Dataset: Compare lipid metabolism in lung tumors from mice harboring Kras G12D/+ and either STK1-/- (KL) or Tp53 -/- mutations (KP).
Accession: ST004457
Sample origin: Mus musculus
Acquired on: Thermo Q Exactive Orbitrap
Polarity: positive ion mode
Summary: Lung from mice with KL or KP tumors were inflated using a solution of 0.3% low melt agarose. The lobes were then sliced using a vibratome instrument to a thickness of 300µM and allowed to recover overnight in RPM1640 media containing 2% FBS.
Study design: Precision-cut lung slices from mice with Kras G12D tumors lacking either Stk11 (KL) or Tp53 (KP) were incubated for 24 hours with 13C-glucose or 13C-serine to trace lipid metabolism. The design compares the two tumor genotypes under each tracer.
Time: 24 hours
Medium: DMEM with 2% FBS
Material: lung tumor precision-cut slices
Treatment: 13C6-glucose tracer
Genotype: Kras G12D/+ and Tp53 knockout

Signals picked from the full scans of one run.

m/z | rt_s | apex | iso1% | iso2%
775.547 | 681 | 1.1e7 | 45 | -
733.547 | 682 | 2.7e8 | 40 | 13
653.550 | 682 | 1.1e7 | 38 | 10
737.560 | 682 | 9.0e6 | 47 | 100
741.574 | 682 | 8.4e6 | 44 | 69
730.538 | 682 | 4.1e8 | 47 | 13
812.543 | 683 | 1.1e8 | 49 | 13
788.543 | 683 | 5.4e7 | 47 | 13
753.573 | 683 | 2.0e7 | - | -
750.563 | 683 | 1.9e7 | 39 | 13
821.741 | 684 | 2.9e7 | 38 | -
664.527 | 684 | 9.9e6 | 38 | -
688.490 | 684 | 9.2e6 | 35 | 9
823.748 | 685 | 6.0e7 | 52 | 19
596.565 | 685 | 1.2e7 | 46 | 9
808.569 | 687 | 1.2e8 | - | -
804.553 | 687 | 6.4e7 | 51 | -
820.738 | 687 | 5.2e7 | - | -
629.550 | 687 | 4.9e7 | 43 | 10
889.579 | 687 | 2.3e7 | 47 | 15
924.801 | 687 | 8.0e6 | - | -
906.606 | 687 | 2.8e7 | 49 | 17
780.553 | 689 | 1.2e8 | 48 | -
783.563 | 689 | 1.1e8 | 46 | 12
718.537 | 689 | 5.1e7 | 47 | 11
723.568 | 689 | 4.1e7 | 37 | 11
721.547 | 689 | 1.3e7 | 34 | -
762.505 | 689 | 7.7e6 | 46 | 10
759.562 | 689 | 2.1e8 | 44 | 11
756.553 | 689 | 1.9e8 | 48 | 15
878.568 | 689 | 1.3e7 | 58 | 19
721.584 | 689 | 9.7e6 | 48 | -
738.505 | 691 | 1.5e7 | 47 | 10
1462.129 | 691 | 1.4e7 | 83 | 37
1459.120 | 691 | 1.1e7 | 90 | 48
703.574 | 691 | 2.1e9 | 44 | 11
725.555 | 691 | 1.2e7 | 46 | 10
714.505 | 691 | 8.7e6 | 46 | 12
1406.141 | 692 | 5.6e7 | 90 | 41
854.568 | 692 | 2.7e7 | 58 | 18
857.578 | 692 | 2.3e7 | 54 | 15
582.544 | 692 | 7.9e6 | 48 | 13
661.527 | 693 | 1.7e7 | 40 | 7
1409.104 | 694 | 4.6e7 | 90 | 43
1486.083 | 694 | 8.9e6 | 103 | -
833.578 | 695 | 4.5e7 | 52 | -
830.568 | 695 | 3.6e7 | 52 | 20
713.559 | 695 | 2.0e7 | - | -
1539.109 | 695 | 8.0e6 | 83 | -
1412.068 | 695 | 1.4e8 | 89 | 39
1415.077 | 695 | 7.6e7 | 72 | 31
715.566 | 695 | 1.9e7 | - | -
716.570 | 695 | 1.5e7 | - | -
706.537 | 696 | 1.9e9 | 42 | 11
709.546 | 696 | 4.3e8 | 39 | 11
717.573 | 696 | 1.9e7 | 63 | 78
721.586 | 696 | 9.6e6 | 41 | 48
714.563 | 696 | 1.6e7 | - | -
728.518 | 696 | 1.2e7 | 48 | -
1515.107 | 697 | 1.2e7 | 88 | -
768.553 | 698 | 1.3e7 | 50 | 13
655.565 | 698 | 9.0e6 | 52 | 20
788.521 | 698 | 8.8e6 | 53 | -
809.578 | 699 | 1.1e8 | 43 | 12
806.568 | 699 | 6.3e7 | 52 | -
605.550 | 699 | 2.7e7 | 43 | 11
744.552 | 699 | 2.5e7 | 47 | 16
814.559 | 699 | 1.4e7 | 52 | 15
1491.109 | 699 | 1.4e7 | 76 | 42
747.562 | 699 | 1.3e7 | 46 | 12
608.560 | 699 | 9.4e6 | 35 | -
794.589 | 699 | 8.1e6 | 49 | 20
785.578 | 700 | 1.8e8 | 44 | 12
782.569 | 700 | 1.0e8 | 43 | 17
729.590 | 700 | 2.5e7 | 41 | 10
738.645 | 700 | 2.3e7 | 44 | 10
696.496 | 700 | 1.6e7 | 48 | 12
790.558 | 701 | 1.6e8 | 48 | 12
764.521 | 701 | 1.5e7 | 48 | 12
525.536 | 701 | 1.3e7 | 40 | 6
543.547 | 701 | 9.2e6 | 34 | 8
740.557 | 701 | 8.9e6 | 47 | 10
1438.084 | 701 | 3.0e7 | 81 | 40
518.492 | 701 | 2.0e7 | 35 | 6
740.521 | 701 | 1.0e7 | 49 | -
536.503 | 702 | 1.3e7 | 37 | -
1518.127 | 702 | 9.5e6 | 50 | 35
743.530 | 702 | 7.6e6 | 35 | -
1522.104 | 703 | 9.0e6 | 77 | 47
754.534 | 704 | 1.6e7 | 43 | -
1464.099 | 704 | 2.1e8 | 92 | 44
735.562 | 705 | 5.8e8 | 38 | 8
732.553 | 706 | 3.2e9 | 44 | 12
705.590 | 706 | 2.1e8 | 46 | 12
690.506 | 707 | 5.1e7 | 37 | 12
896.769 | 707 | 1.1e7 | - | -
717.590 | 708 | 1.9e7 | 37 | 10
766.574 | 708 | 9.6e6 | 54 | 12
809.578 | 708 | 3.6e8 | 43 | 10
1538.115 | 708 | 4.5e7 | 89 | -
840.573 | 708 | 7.9e6 | - | -
806.568 | 709 | 9.8e8 | 52 | 16
1612.130 | 709 | 1.5e7 | 96 | 53
764.557 | 709 | 1.3e7 | 44 | -
1591.140 | 710 | 2.3e7 | 85 | 41
1514.114 | 710 | 1.9e7 | 99 | -
785.578 | 711 | 4.9e8 | 45 | -
720.553 | 711 | 1.6e8 | 40 | 11
767.531 | 711 | 4.4e7 | 40 | 12
723.563 | 711 | 3.7e7 | 43 | 9
1588.130 | 711 | 2.3e7 | 104 | 60
1490.114 | 711 | 1.2e7 | 102 | 56
1493.124 | 711 | 1.1e7 | 86 | 35
764.521 | 711 | 6.9e7 | 48 | 14
1564.130 | 711 | 4.1e7 | 103 | 55
1503.112 | 711 | 8.1e6 | 61 | 88
1567.140 | 712 | 4.6e7 | 86 | 42
782.568 | 712 | 9.8e8 | 50 | -
788.586 | 712 | 1.0e7 | 41 | 23
1481.124 | 712 | 8.8e6 | 67 | 35
1543.140 | 713 | 9.2e7 | 77 | 41
1540.130 | 713 | 8.0e7 | 96 | 50
1478.110 | 713 | 8.7e6 | 82 | 47
1525.093 | 713 | 1.1e7 | 72 | -
758.569 | 714 | 1.4e9 | 47 | 14
761.578 | 714 | 7.6e8 | 43 | 11
690.542 | 714 | 4.9e7 | 41 | 8
1522.084 | 714 | 9.1e6 | 94 | 55
1519.140 | 714 | 7.4e7 | 82 | 44
1516.130 | 714 | 6.3e7 | 92 | 47
1498.083 | 715 | 1.9e7 | 82 | 45
722.511 | 715 | 1.8e7 | 49 | 13
1501.094 | 715 | 1.4e7 | 91 | -
1474.081 | 715 | 8.5e6 | 88 | 39
743.532 | 715 | 4.4e7 | 39 | 10
1477.092 | 715 | 7.8e6 | - | -
740.522 | 716 | 1.9e8 | 46 | 12
719.532 | 716 | 3.3e7 | 37 | 8
832.584 | 716 | 3.0e7 | 51 | 16
835.594 | 716 | 2.0e7 | 63 | -
716.522 | 717 | 1.6e8 | 43 | 11
692.558 | 717 | 7.0e7 | 39 | 11
790.537 | 718 | 3.1e7 | 50 | 15
793.547 | 718 | 1.6e7 | 45 | 12
811.594 | 718 | 1.8e8 | 45 | 13
749.579 | 718 | 2.3e7 | 45 | -
808.584 | 719 | 2.2e8 | 49 | 16
746.569 | 719 | 9.2e7 | 44 | 12
751.600 | 719 | 3.5e7 | 43 | 11
1572.171 | 719 | 9.2e6 | 51 | 45
859.652 | 720 | 7.9e6 | 61 | 21
787.594 | 721 | 3.2e8 | 44 | 13
769.547 | 721 | 3.2e7 | 41 | 11
766.537 | 722 | 1.2e8 | 46 | 12
873.763 | 722 | 1.6e7 | 48 | 20
870.753 | 722 | 1.2e7 | 72 | 25
846.753 | 722 | 9.4e6 | 57 | 17
784.584 | 722 | 2.9e8 | - | -
716.558 | 722 | 1.6e8 | 43 | -
742.537 | 722 | 7.9e7 | 39 | 12
745.547 | 722 | 2.6e7 | 35 | 9
947.779 | 722 | 2.4e7 | 60 | 23
944.769 | 722 | 1.6e7 | 70 | 24
837.609 | 722 | 1.6e7 | 50 | 35
674.511 | 723 | 2.8e7 | 41 | 8
714.618 | 723 | 1.4e7 | 58 | 16
731.606 | 724 | 1.0e8 | 42 | 9
718.574 | 724 | 9.1e7 | 46 | 10
834.600 | 724 | 1.2e7 | - | -
790.573 | 724 | 1.5e8 | 54 | 13
1450.120 | 724 | 8.2e6 | 79 | -
520.508 | 725 | 1.2e8 | 36 | 7
538.519 | 725 | 7.6e7 | 36 | 6
1518.146 | 725 | 2.0e7 | 97 | -
1521.155 | 725 | 1.7e7 | 82 | 40
1524.130 | 725 | 1.4e7 | 105 | -
756.549 | 725 | 1.1e7 | 44 | -
1452.134 | 725 | 1.1e7 | 92 | 51
1527.150 | 725 | 9.1e6 | - | -
1492.130 | 725 | 7.7e6 | - | -
749.617 | 726 | 8.4e6 | 41 | 52
734.569 | 727 | 2.8e9 | 44 | 12
737.578 | 727 | 8.5e8 | 39 | 9
747.611 | 727 | 8.8e6 | - | -
1468.130 | 727 | 3.4e8 | 91 | 42
1471.140 | 727 | 2.4e8 | 74 | 32
1482.088 | 728 | 2.7e7 | 111 | -
743.598 | 728 | 9.6e6 | - | -
745.605 | 728 | 9.3e6 | 76 | -
766.573 | 729 | 2.2e8 | 49 | 10
748.526 | 729 | 1.2e8 | 47 | 11
1500.135 | 729 | 4.4e7 | 96 | 48
1526.146 | 729 | 8.8e6 | - | -
1458.089 | 730 | 4.9e7 | 95 | 45
772.584 | 730 | 1.2e7 | 52 | -
793.592 | 731 | 2.3e7 | - | -
692.521 | 731 | 1.0e7 | 32 | 14
1476.138 | 731 | 1.0e7 | 97 | 58
1472.049 | 731 | 8.9e6 | 81 | 64
724.527 | 732 | 5.7e8 | 44 | -
